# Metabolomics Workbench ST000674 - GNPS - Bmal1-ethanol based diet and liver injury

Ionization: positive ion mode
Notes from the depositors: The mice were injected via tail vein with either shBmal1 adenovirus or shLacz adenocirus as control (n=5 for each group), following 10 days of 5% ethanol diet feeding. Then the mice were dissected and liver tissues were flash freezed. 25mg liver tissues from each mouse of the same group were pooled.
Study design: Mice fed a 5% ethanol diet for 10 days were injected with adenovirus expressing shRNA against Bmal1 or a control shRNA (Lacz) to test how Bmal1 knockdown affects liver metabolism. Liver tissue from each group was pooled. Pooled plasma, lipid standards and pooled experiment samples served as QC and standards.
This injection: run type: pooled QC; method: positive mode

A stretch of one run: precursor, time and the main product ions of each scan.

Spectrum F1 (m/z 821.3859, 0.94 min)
m/e = 407.1830, 423.1613, 437.1937, 453.1674, 479.2367, 821.3825
Rel. Int. = 1000, 27, 857, 121, 96, 453

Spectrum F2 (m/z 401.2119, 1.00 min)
m/e = 59.0637, 88.1140, 89.1158, 133.0678, 134.0706, 159.1149, 170.1093, 187.1113, 233.1155, 234.1189, 296.9566, 341.0873, 384.2014, 401.2076
Rel. Int. = 325, 1000, 210, 160, 134, 84, 76, 120, 172, 173, 130, 130, 98, 820

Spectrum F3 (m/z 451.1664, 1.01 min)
m/e = 119.0835, 165.0302, 175.0181, 275.0662, 313.1100, 313.1370, 331.1297, 339.0422, 377.0952, 391.1665, 395.1029, 433.1592, 434.1795, 451.1619
Rel. Int. = 65, 97, 132, 95, 53, 44, 432, 83, 202, 319, 706, 130, 237, 1000

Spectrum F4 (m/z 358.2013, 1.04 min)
m/e = 91.0555, 149.0226, 152.0612, 196.9217, 205.0842, 228.0865, 239.0742, 256.9626, 313.1425, 323.2609, 341.0953, 341.1846, 341.2007, 358.2032
Rel. Int. = 81, 154, 24, 16, 92, 18, 19, 17, 351, 20, 450, 21, 15, 1000

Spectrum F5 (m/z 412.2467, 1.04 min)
m/e = 55.0575, 83.0877, 100.1129, 133.0639, 218.0546, 245.1168, 262.0468, 359.2950, 377.3020, 395.3104, 412.2509
Rel. Int. = 31, 100, 930, 34, 35, 34, 62, 115, 164, 29, 1000

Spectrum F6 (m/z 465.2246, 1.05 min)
m/e = 133.0672, 157.1023, 159.1147, 187.1083, 187.1228, 337.1825, 401.3278, 405.1717, 405.2166, 429.3220, 447.0913, 447.3420, 448.1245, 465.2252
Rel. Int. = 96, 22, 59, 20, 23, 64, 48, 170, 33, 40, 23, 36, 41, 1000

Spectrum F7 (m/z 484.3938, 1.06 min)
m/e = 88.1137, 229.2177, 305.2445, 327.2010, 385.3455, 389.3446, 395.3311, 403.3548, 413.3420, 421.3658, 431.3522, 449.3618, 467.3707, 484.3886
Rel. Int. = 350, 50, 76, 158, 70, 133, 60, 363, 437, 173, 793, 638, 1000, 848

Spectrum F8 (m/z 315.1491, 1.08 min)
m/e = 91.0564, 92.0590, 98.9759, 149.0244, 150.0267, 151.0282, 176.9493, 194.9097, 194.9609, 206.0915, 254.9891, 256.9699, 298.2065, 298.2589
Rel. Int. = 1000, 325, 299, 728, 461, 324, 250, 210, 563, 162, 210, 452, 260, 195

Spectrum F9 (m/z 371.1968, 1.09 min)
m/e = 59.0626, 119.0856, 185.1286, 268.2550, 294.2178, 310.8846, 354.2726, 371.1993
Rel. Int. = 1000, 22, 51, 25, 35, 27, 38, 875

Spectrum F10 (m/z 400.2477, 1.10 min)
m/e = 88.0778, 88.1140, 119.0841, 133.0640, 159.1176, 169.0975, 187.1122, 231.1006, 233.1171, 249.1123, 337.1781, 383.1837, 383.2723, 400.2483
Rel. Int. = 63, 1000, 79, 362, 83, 34, 89, 50, 379, 152, 151, 140, 43, 515

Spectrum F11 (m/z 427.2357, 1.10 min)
m/e = 59.0648, 88.1138, 115.0503, 115.0866, 119.0917, 309.1711, 337.8635, 365.2078, 386.1542, 410.2692, 427.2361
Rel. Int. = 143, 47, 21, 7, 65, 47, 85, 63, 13, 13, 1000

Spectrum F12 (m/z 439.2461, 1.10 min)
m/e = 59.0654, 119.0802, 119.0900, 133.0676, 154.9309, 223.1604, 261.1179, 301.1458, 379.2240, 439.2411
Rel. Int. = 138, 326, 126, 275, 148, 356, 867, 207, 116, 1000

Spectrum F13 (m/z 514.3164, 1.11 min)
m/e = 74.1050, 88.1151, 100.1126, 119.0882, 135.0839, 279.1233, 415.2072, 454.1956, 456.2856, 479.3953, 497.0947, 497.2641, 497.2820, 514.3197
Rel. Int. = 24, 26, 128, 83, 41, 20, 102, 26, 62, 20, 27, 20, 20, 1000

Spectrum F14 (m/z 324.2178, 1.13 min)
m/e = 121.0330, 149.0228, 204.0506, 205.0839, 223.0956, 279.0898, 279.1591, 307.1265, 307.2502, 324.2187
Rel. Int. = 19, 497, 33, 280, 78, 145, 637, 127, 76, 1000

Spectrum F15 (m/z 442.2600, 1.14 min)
m/e = 119.0864, 129.0546, 133.0654, 135.0795, 173.0941, 199.1130, 207.1033, 217.1201, 263.1255, 291.1411, 397.1994, 397.2409, 442.2587
Rel. Int. = 173, 25, 51, 102, 43, 39, 79, 24, 436, 38, 1000, 44, 611

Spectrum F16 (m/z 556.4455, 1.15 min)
m/e = 104.1121, 133.0848, 177.1122, 279.2249, 347.2914, 371.2282, 467.3790, 485.4079, 497.2057, 503.4028, 521.4219, 539.4149, 539.4366, 556.4420
Rel. Int. = 41, 91, 51, 70, 56, 317, 116, 60, 107, 140, 491, 162, 173, 1000

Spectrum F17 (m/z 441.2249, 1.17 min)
m/e = 59.0654, 119.0840, 276.9521, 321.1297, 380.9561, 405.3269
Rel. Int. = 670, 719, 171, 918, 1000, 206

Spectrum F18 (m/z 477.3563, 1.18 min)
m/e = 59.0652, 417.3335, 419.1751, 419.1972, 420.0945, 436.1081, 436.1294, 441.3605, 447.2043, 460.2723, 477.3551
Rel. Int. = 14, 26, 77, 51, 90, 39, 78, 79, 79, 13, 1000

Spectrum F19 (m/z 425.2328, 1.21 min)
m/e = 99.0439, 133.0650, 135.0819, 141.0942, 159.1155, 233.1279, 239.1491, 291.1595, 343.2206, 425.2383
Rel. Int. = 51, 1000, 118, 121, 80, 78, 118, 755, 94, 314

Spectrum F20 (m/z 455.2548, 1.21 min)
m/e = 59.0635, 88.1135, 119.0853, 395.3522, 401.3389, 419.3530, 455.2541
Rel. Int. = 771, 35, 191, 19, 167, 77, 1000

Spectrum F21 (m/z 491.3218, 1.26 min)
m/e = 59.0629, 104.1055, 166.0583, 166.0688, 184.0751, 223.0462, 319.0499, 335.1817, 375.1196, 377.2556, 409.3403, 431.1740, 473.3589, 491.3231
Rel. Int. = 12, 14, 7, 7, 87, 16, 14, 64, 75, 16, 16, 168, 46, 1000

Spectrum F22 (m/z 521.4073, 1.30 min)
m/e = 86.0979, 104.1078, 105.1110, 124.9996, 184.0730, 185.0762, 338.2777, 503.3326, 519.6781
Rel. Int. = 37, 159, 43, 60, 1000, 323, 33, 438, 29

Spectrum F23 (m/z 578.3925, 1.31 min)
m/e = 104.1072, 184.0730, 451.1636, 502.3295, 520.3389, 561.2765, 578.3874
Rel. Int. = 25, 148, 36, 53, 1000, 34, 142

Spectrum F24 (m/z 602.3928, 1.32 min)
m/e = 104.1066, 184.0725, 526.3252, 542.3096, 544.3389, 602.3907
Rel. Int. = 22, 119, 65, 24, 1000, 125

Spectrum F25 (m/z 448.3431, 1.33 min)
m/e = 215.1419, 223.0526, 271.2057, 279.1135, 319.0501, 335.1779, 375.1129, 431.1747, 448.3431
Rel. Int. = 20, 81, 21, 42, 55, 30, 164, 1000, 423

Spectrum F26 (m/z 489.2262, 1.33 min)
m/e = 59.0644, 105.0678, 119.0846, 120.0940, 133.0631, 134.0640, 249.1149, 250.1265, 278.2126, 416.2098, 418.3953, 472.2588, 472.2840, 489.2318
Rel. Int. = 176, 26, 71, 8, 92, 34, 64, 47, 12, 30, 30, 48, 64, 1000

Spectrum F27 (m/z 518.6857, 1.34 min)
m/e = 88.1159, 125.0038, 184.0721, 281.2459, 415.2069, 455.2024, 459.2344, 459.2541, 483.3684, 494.3232, 500.3959
Rel. Int. = 564, 122, 1000, 275, 334, 116, 117, 585, 360, 486, 489

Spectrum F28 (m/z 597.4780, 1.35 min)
m/e = 59.0628, 124.9983, 184.0755, 184.0856, 185.0771, 368.3487, 386.3400, 457.3459, 542.3239, 580.1704, 597.4734
Rel. Int. = 252, 11, 187, 41, 69, 78, 60, 65, 47, 73, 1000

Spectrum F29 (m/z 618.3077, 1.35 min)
m/e = 104.1085, 162.9461, 296.0506, 319.1954, 439.1959, 443.1939, 455.1917, 487.1520, 499.2184, 502.2566, 558.1807, 558.2864, 559.1685, 618.3070
Rel. Int. = 39, 15, 18, 65, 12, 13, 50, 18, 51, 61, 13, 170, 34, 1000

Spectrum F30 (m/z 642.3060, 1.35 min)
m/e = 86.0988, 104.1074, 159.0778, 343.1976, 463.1976, 479.1905, 523.2254, 526.2569, 544.3390, 580.2802, 582.2820, 583.2402, 598.2817, 642.3061
Rel. Int. = 12, 62, 20, 121, 22, 69, 28, 106, 15, 30, 302, 10, 20, 1000
